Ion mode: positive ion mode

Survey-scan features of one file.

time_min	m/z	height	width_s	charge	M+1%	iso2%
17.08	443.330	4.9e1	4	-	-	-
17.08	612.630	4.2e1	3	-	-	-
17.08	528.541	3.8e1	8	-	-	-
17.08	326.877	3.3e1	16	-	-	-
17.09	628.583	7.0e1	17	-	-	-
17.09	642.597	6.4e1	17	-	-	-
17.09	559.486	4.9e1	7	-	-	-
17.09	673.884	2.9e1	7	-	-	-
17.09	529.432	2.5e1	4	-	-	-
17.09	368.389	2.3e1	4	-	-	-
17.09	495.478	2.2e1	11	-	-	-
17.09	1006.762	1.6e1	6	-	-	-
17.10	487.372	7.0e1	4	-	-	-
17.10	704.685	6.1e1	8	-	-	-
17.10	512.514	6.1e1	15	-	-	-
17.10	645.612	5.8e1	8	-	-	-
17.10	615.556	5.5e1	17	-	-	-
17.10	718.719	4.7e1	9	-	-	-
17.10	523.496	4.6e1	8	-	-	-
17.10	146.981	3.5e1	6	-	-	-
17.10	770.855	3.4e1	5	-	-	-
17.10	441.305	3.2e1	6	-	-	-
17.10	490.432	2.2e1	5	-	-	-
17.11	586.534	6.2e1	13	-	-	-
17.11	525.517	5.1e1	11	-	-	-
17.11	393.303	4.2e1	7	-	-	-
17.11	696.652	3.8e1	7	-	-	-
17.11	533.477	3.5e1	4	-	-	-
17.11	530.841	3.0e1	12	-	-	-
17.11	613.639	2.7e1	5	-	-	-
17.11	809.850	2.6e1	5	-	-	-
17.11	736.703	2.6e1	5	-	-	-
17.12	675.658	5.7e1	8	-	-	-
17.12	546.493	5.6e1	4	-	-	-
17.12	506.465	5.1e1	7	-	-	-
17.12	679.689	4.6e1	11	-	-	-
17.12	565.548	7.5e1	17	-	-	-
17.12	577.550	7.4e1	9	-	-	-
17.12	600.540	6.1e1	12	-	-	-
17.12	537.512	5.7e1	12	-	-	-
17.12	701.666	3.6e1	8	-	-	-
17.12	838.826	3.4e1	11	-	-	-
17.12	468.446	3.2e1	4	-	-	-
17.12	906.806	2.2e1	4	-	-	-
17.12	170.101	1.7e1	3	-	-	-
17.12	541.416	1.6e1	5	-	-	-
17.13	551.528	7.1e1	9	-	-	-
17.13	603.562	6.8e1	11	-	-	-
17.13	688.672	6.7e1	8	-	-	-
17.13	494.472	4.5e1	5	-	-	-
17.13	541.543	4.2e1	7	-	-	-
17.13	521.488	3.4e1	12	-	-	-
17.13	556.464	2.8e1	4	-	-	-
17.13	519.472	2.7e1	7	-	-	-
17.13	557.472	2.5e1	4	-	-	-
17.13	493.447	2.2e1	10	-	-	-
17.14	692.693	6.9e1	2	-	-	-
17.14	698.661	5.0e1	8	-	-	-
17.14	728.713	4.5e1	11	-	-	-
17.14	129.989	4.3e1	54	-	-	-
17.14	521.477	4.2e1	11	-	-	-
17.14	744.724	3.5e1	3	-	-	-
17.14	505.446	2.6e1	6	-	-	-
17.14	784.752	1.8e1	5	-	-	-
17.15	712.667	4.0e1	4	-	-	-
17.15	559.499	3.6e1	7	-	-	-
17.15	732.745	3.5e1	4	-	-	-
17.15	527.535	3.5e1	9	-	-	-
17.15	598.522	3.2e1	3	-	-	-
17.15	741.885	2.5e1	3	-	-	-
17.15	782.735	1.9e1	5	-	-	-
17.16	429.311	2.9e1	14	-	-	-
17.16	304.976	2.5e1	5	-	-	-
17.17	672.636	7.1e1	17	-	-	-
17.17	583.598	6.2e1	4	-	-	-
17.17	670.625	5.9e1	10	-	-	-
17.17	693.696	3.9e1	3	-	-	-
17.17	641.563	3.1e1	4	-	-	-
17.17	647.625	6.4e1	9	-	-	-
17.17	773.785	2.1e1	4	-	-	-
17.18	566.892	7.4e1	8	-	-	-
17.18	736.533	4.9e1	4	-	-	-
17.18	689.679	4.8e1	6	-	-	-
17.18	748.527	3.7e1	3	-	-	-
17.18	732.500	2.4e1	5	-	-	-
17.18	147.935	2.2e1	3	-	-	-
17.19	737.543	4.4e1	5	-	-	-
17.19	673.646	4.3e1	6	-	-	-
17.19	754.433	4.1e1	6	-	-	-
17.19	703.685	3.3e1	3	-	-	-
17.19	585.508	3.1e1	5	-	-	-
17.20	600.547	7.4e1	17	-	-	-
17.20	777.535	5.9e1	6	1	66	-
17.20	611.633	5.2e1	5	-	-	-
17.20	681.480	5.1e1	3	-	-	-
17.20	714.687	4.8e1	8	-	-	-
17.20	679.673	4.5e1	7	-	-	-
17.20	537.905	3.4e1	6	-	-	-
17.20	802.786	3.0e1	3	-	-	-
17.20	695.697	2.1e1	4	-	-	-
17.20	450.399	2.0e1	6	-	-	-
17.20	745.762	1.8e1	6	-	-	-
17.21	770.838	6.9e1	6	-	-	-
17.21	546.505	6.5e1	10	-	-	-
17.21	702.861	6.4e1	21	-	-	-
17.21	496.480	5.8e1	26	-	-	-
17.21	673.638	5.3e1	11	-	-	-
17.21	570.595	5.3e1	7	-	-	-
17.21	748.540	4.1e1	4	-	-	-
17.21	1348.862	3.8e1	4	-	-	-
17.21	625.645	3.7e1	5	-	-	-
17.21	619.441	3.1e1	6	-	-	-
17.21	740.694	3.0e1	4	-	-	-
17.21	486.503	2.2e1	9	-	-	-
17.21	313.228	2.1e1	6	-	-	-
17.21	1042.796	1.7e1	5	-	-	-
17.22	637.643	6.9e1	14	-	-	-
17.22	539.537	6.4e1	8	-	-	-
17.22	597.622	5.7e1	6	1	62	-
17.22	508.489	5.6e1	5	-	-	-
17.22	1083.774	4.9e1	4	-	-	-
17.22	544.479	3.7e1	3	-	-	-
17.22	542.572	3.7e1	7	-	-	-
17.22	667.691	3.6e1	8	-	-	-
17.22	129.986	3.5e1	6	-	-	-
17.22	938.774	2.8e1	6	-	-	-
17.22	149.935	2.0e1	4	-	-	-
17.23	617.573	6.9e1	7	-	-	-
17.23	645.601	6.5e1	4	-	-	-
17.23	698.642	6.3e1	5	-	-	-
17.23	575.403	4.3e1	9	-	-	-
17.23	870.774	2.8e1	4	-	-	-
17.23	685.649	2.8e1	4	-	-	-
17.23	468.456	2.7e1	4	-	-	-
17.23	530.834	2.4e1	4	-	-	-
17.23	677.659	5.8e1	12	-	-	-
17.23	561.514	5.6e1	8	-	-	-
17.23	670.632	5.3e1	4	-	-	-
17.23	523.496	5.0e1	7	-	-	-
17.23	643.582	5.0e1	8	-	-	-
17.23	527.522	3.9e1	7	-	-	-
17.23	393.298	2.8e1	5	-	-	-
17.23	444.333	2.6e1	7	-	-	-
17.24	704.701	7.1e1	16	-	-	-
17.24	575.531	6.8e1	6	-	-	-
17.24	547.502	5.0e1	7	-	-	-
17.24	770.851	4.9e1	5	-	-	-
17.24	509.471	3.7e1	7	-	-	-
17.24	722.589	3.6e1	3	-	-	-
17.24	186.151	2.5e1	14	-	-	-
17.24	517.455	2.3e1	5	-	-	-
17.24	673.877	2.2e1	3	-	-	-
17.24	147.931	2.0e1	6	-	-	-
17.24	481.441	1.8e1	3	-	-	-
17.25	721.565	5.4e1	5	-	-	-
17.25	691.689	5.0e1	6	-	-	-
17.25	506.470	4.9e1	8	-	-	-
17.25	406.328	4.7e1	9	-	-	-
17.25	488.388	3.6e1	3	-	-	-
17.25	507.457	3.4e1	7	-	-	-
17.25	478.437	3.2e1	5	-	-	-
17.25	906.812	2.8e1	3	-	-	-
17.25	526.417	2.6e1	9	-	-	-
17.25	103.957	2.4e1	16	-	-	-
17.25	197.976	1.5e1	8	-	-	-
17.26	656.605	6.6e1	7	-	-	-
17.26	645.611	5.0e1	3	-	-	-
17.26	599.529	4.5e1	4	-	-	-
17.26	710.677	4.5e1	5	-	-	-
17.26	802.788	4.5e1	4	-	-	-
17.26	146.983	4.4e1	26	-	-	-
17.26	746.755	3.5e1	6	-	-	-
17.26	684.211	2.6e1	4	-	-	-
17.26	796.749	2.2e1	5	-	-	-
17.27	642.595	7.5e1	4	-	-	-
17.27	702.683	7.0e1	10	-	-	-
17.27	577.545	7.0e1	19	-	-	-
17.27	629.569	4.9e1	6	-	-	-
17.27	558.505	4.8e1	6	-	-	-
17.27	555.556	4.7e1	10	-	-	-
17.27	571.485	3.6e1	8	-	-	-
17.27	326.882	3.1e1	6	-	-	-
17.27	544.489	2.9e1	3	-	-	-
17.27	715.692	2.6e1	5	-	-	-
17.27	569.471	1.9e1	5	-	-	-
17.28	553.551	7.4e1	8	-	-	-
17.28	532.485	6.0e1	13	-	-	-
17.28	519.459	3.3e1	4	-	-	-
17.28	480.454	3.2e1	4	-	-	-
17.28	605.880	2.9e1	8	-	-	-
17.28	625.527	2.7e1	5	-	-	-
17.28	640.584	5.0e1	4	-	-	-
17.28	498.508	5.0e1	15	-	-	-
17.28	612.536	4.3e1	3	-	-	-
17.28	627.559	3.9e1	5	-	-	-
17.28	537.917	3.2e1	5	-	-	-
17.28	556.454	2.3e1	4	-	-	-
17.29	706.709	5.2e1	7	-	-	-
17.29	525.513	5.2e1	7	-	-	-
17.29	492.455	3.8e1	12	-	-	-
17.29	684.200	3.2e1	4	-	-	-
17.29	724.682	3.0e1	7	-	-	-
17.29	762.770	2.3e1	4	-	-	-
17.30	633.608	7.3e1	6	-	-	-
17.30	497.489	4.3e1	7	-	-	-
17.30	452.419	2.7e1	6	-	-	-
17.30	741.872	2.5e1	4	-	-	-
17.30	429.320	1.9e1	5	-	-	-
17.30	339.354	1.4e1	4	-	-	-
17.31	512.514	6.5e1	7	-	-	-
17.31	661.633	5.7e1	3	-	-	-
17.31	355.285	5.1e1	5	-	-	-
17.31	870.768	2.9e1	12	-	-	-
17.31	809.852	2.9e1	12	-	-	-
17.31	517.450	2.2e1	3	-	-	-
17.31	357.265	1.9e1	5	-	-	-
17.31	313.235	1.9e1	3	-	-	-
17.31	528.437	1.8e1	5	-	-	-
17.32	649.632	6.1e1	4	-	-	-
17.32	651.651	6.0e1	11	-	-	-
17.32	718.705	5.6e1	9	-	-	-
17.32	547.484	5.1e1	7	-	-	-
17.32	494.468	4.4e1	4	-	-	-
17.32	974.824	2.3e1	4	-	-	-
17.32	752.717	1.8e1	5	-	-	-
17.32	170.093	1.6e1	7	-	-	-
17.33	700.668	6.0e1	12	-	-	-
17.33	689.685	3.7e1	3	-	-	-
17.33	401.940	3.5e1	13	-	-	-
17.33	605.905	3.2e1	4	-	-	-
17.33	530.847	2.8e1	4	-	-	-
17.33	341.261	2.3e1	8	-	-	-
17.33	217.105	1.8e1	6	-	-	-
17.33	102.125	1.4e1	4	-	-	-
17.34	647.626	7.3e1	15	-	-	-
17.34	633.614	7.2e1	4	-	-	-
17.34	510.497	7.2e1	20	-	-	-
17.34	575.523	6.7e1	4	-	-	-
17.34	583.588	5.9e1	11	-	-	-
17.34	634.877	6.8e1	19	-	-	-
17.34	637.629	6.6e1	4	-	-	-
17.34	680.691	6.3e1	13	-	-	-
17.34	615.550	5.5e1	9	-	-	-
17.34	406.334	4.6e1	20	-	-	-
17.34	671.627	3.7e1	4	-	-	-
17.34	504.456	3.2e1	8	-	-	-
17.34	447.909	1.5e1	4	-	-	-
17.35	661.646	6.0e1	9	-	-	-
17.35	338.342	5.4e1	14	-	-	-
17.35	708.522	4.3e1	4	-	-	-
17.35	444.339	2.5e1	4	-	-	-
17.35	454.437	2.5e1	7	-	-	-
17.35	727.659	2.4e1	6	-	-	-
17.35	489.406	2.0e1	3	-	-	-
17.36	480.449	4.3e1	5	-	-	-
17.36	655.607	4.0e1	8	-	-	-
17.36	571.481	3.9e1	11	-	-	-
17.36	1142.738	1.5e1	6	-	-	-
17.37	600.540	7.2e1	8	-	-	-
17.37	649.644	6.9e1	8	-	-	-
17.37	645.598	6.1e1	6	-	-	-
17.37	663.667	5.9e1	4	-	-	-
17.37	643.595	5.0e1	5	-	-	-
17.37	571.602	2.5e1	4	-	-	-
17.37	499.513	2.1e1	6	-	-	-
17.37	327.247	1.7e1	7	-	-	-
17.37	751.505	1.7e1	3	-	-	-
17.38	702.686	7.1e1	6	-	-	-
17.38	614.559	7.1e1	5	-	-	-
17.38	551.537	6.7e1	8	-	-	-
17.38	546.497	6.2e1	5	-	-	-
17.38	537.514	5.8e1	12	-	-	-
17.38	518.468	4.8e1	22	-	-	-
17.38	714.673	4.6e1	8	-	-	-
17.38	707.719	2.9e1	8	-	-	-
17.38	515.413	2.7e1	6	-	-	-
17.38	747.763	1.5e1	4	-	-	-
17.39	584.601	5.6e1	11	-	-	-
17.39	570.574	4.7e1	3	-	-	-
17.39	685.638	4.3e1	10	-	-	-
17.39	598.522	3.9e1	3	-	-	-
17.39	514.525	3.6e1	4	-	-	-
17.39	701.677	3.4e1	6	-	-	-
17.39	763.524	2.9e1	5	-	-	-
17.39	688.672	6.9e1	4	-	-	-
17.39	443.340	6.0e1	6	-	-	-
17.39	601.539	6.0e1	11	-	-	-
17.39	587.514	4.8e1	8	-	-	-
17.39	665.663	4.8e1	6	-	-	-
17.39	528.543	4.3e1	12	-	-	-
17.39	511.500	4.2e1	15	-	-	-
17.39	521.487	3.3e1	5	-	-	-
17.39	865.615	2.1e1	4	-	-	-
17.40	770.837	6.8e1	11	-	-	-
17.40	617.579	6.1e1	8	-	-	-
17.40	558.490	4.5e1	9	-	-	-
17.40	870.779	3.5e1	4	-	-	-
17.40	102.085	2.7e1	4	-	-	-
17.41	525.519	5.0e1	5	-	-	-
17.41	494.463	4.3e1	7	-	-	-
17.41	490.434	2.8e1	5	-	-	-
17.41	464.402	1.7e1	5	-	-	-
17.41	796.752	1.6e1	4	-	-	-
17.42	551.527	7.2e1	11	-	-	-
17.42	413.282	5.7e1	5	-	-	-
17.42	546.492	5.6e1	4	-	-	-
17.42	732.731	4.4e1	7	-	-	-
17.42	708.719	4.1e1	3	-	-	-
17.42	673.884	3.5e1	9	-	-	-
17.42	756.703	2.0e1	3	-	-	-
17.42	186.153	1.8e1	3	-	-	-
17.42	784.739	1.7e1	4	-	-	-
17.42	149.937	1.7e1	5	-	-	-
17.42	170.093	1.3e1	4	-	-	-
17.43	544.486	4.3e1	6	-	-	-
17.43	528.534	4.2e1	5	-	-	-
17.43	559.498	3.8e1	4	-	-	-
17.43	738.704	2.7e1	8	-	-	-
17.43	724.661	2.6e1	5	-	-	-
17.43	508.932	1.3e1	4	-	-	-
17.44	631.591	7.2e1	29	-	-	-
17.44	642.586	6.8e1	23	-	-	-
17.44	597.608	5.3e1	3	-	-	-
17.44	657.603	4.3e1	18	-	-	-
17.44	728.713	4.2e1	10	-	-	-
17.44	709.510	1.8e1	4	-	-	-
17.44	465.415	1.8e1	6	-	-	-
17.45	692.696	7.5e1	4	-	-	-
17.45	539.531	5.6e1	19	-	-	-
17.45	682.625	4.8e1	7	-	-	-
17.45	726.692	3.1e1	4	-	-	-
17.45	519.470	3.0e1	8	-	-	-
17.45	1110.776	2.4e1	7	-	-	-
17.45	735.773	2.4e1	8	-	-	-
17.45	450.402	2.3e1	6	-	-	-
17.45	447.895	1.9e1	12	-	-	-
17.45	637.511	1.9e1	8	-	-	-
17.45	1081.780	1.6e1	6	-	-	-
17.45	563.526	7.3e1	16	-	-	-
17.45	583.598	5.4e1	7	-	-	-
17.45	569.583	5.1e1	6	-	-	-
17.45	537.906	3.9e1	14	-	-	-
17.45	663.458	3.7e1	4	-	-	-
17.45	543.454	2.3e1	5	-	-	-
17.45	754.708	2.2e1	6	-	-	-
17.46	637.637	6.7e1	6	-	-	-
17.46	555.569	5.6e1	10	-	-	-
17.46	518.460	5.3e1	5	-	-	-
17.46	730.704	4.6e1	5	-	-	-
17.46	523.499	4.4e1	7	-	-	-
17.46	470.471	2.8e1	7	-	-	-
17.46	571.594	2.4e1	5	-	-	-
17.46	774.774	2.0e1	4	-	-	-
17.47	506.463	4.9e1	7	-	-	-
17.47	689.670	4.8e1	10	-	-	-
17.47	492.460	4.7e1	4	-	-	-
17.47	541.549	4.4e1	4	-	-	-
17.47	597.485	3.0e1	4	-	-	-
17.47	695.709	2.8e1	3	-	-	-
17.47	756.723	2.7e1	3	-	-	-
17.47	486.488	2.6e1	4	-	-	-
17.47	102.089	1.9e1	7	-	-	-
17.47	723.772	1.2e1	3	-	-	-
17.48	651.646	6.9e1	5	-	-	-
17.48	512.511	6.4e1	7	-	-	-
17.48	535.499	5.5e1	14	-	-	-
17.48	698.660	4.7e1	5	-	-	-
17.48	527.529	4.5e1	5	-	-	-
17.48	721.747	2.5e1	8	-	-	-
17.49	623.628	7.4e1	6	-	-	-
17.49	688.676	7.2e1	7	-	-	-
17.49	684.635	6.3e1	12	-	-	-
17.49	611.614	6.1e1	4	-	-	-
17.49	572.517	5.4e1	13	-	-	-
17.49	643.588	4.7e1	5	-	-	-
17.49	716.713	4.4e1	4	-	-	-
17.49	666.799	3.3e1	3	-	-	-
17.49	530.473	3.0e1	5	-	-	-
17.49	746.737	2.9e1	8	-	-	-
17.49	149.933	2.5e1	5	-	-	-
17.49	619.425	2.3e1	5	-	-	-
17.49	583.481	2.3e1	6	-	-	-
17.49	369.298	1.9e1	5	-	-	-
17.49	102.129	1.6e1	4	-	-	-
17.49	1045.775	1.6e1	5	-	-	-
17.50	635.626	7.0e1	4	-	-	-
17.50	547.493	4.7e1	11	-	-	-
17.50	712.670	4.0e1	9	-	-	-
17.50	695.693	3.4e1	3	-	-	-
17.50	478.438	2.9e1	6	-	-	-
17.50	462.395	1.7e1	4	-	-	-
17.50	553.540	7.1e1	6	-	-	-
17.50	619.587	7.1e1	13	-	-	-
17.50	702.674	5.7e1	6	-	-	-
17.50	665.672	5.2e1	4	-	-	-
17.50	657.614	4.2e1	3	-	-	-
17.50	756.732	2.8e1	3	-	-	-
17.50	454.437	2.2e1	4	-	-	-
17.51	508.485	6.5e1	30	-	-	-
17.51	615.553	6.2e1	5	-	-	-
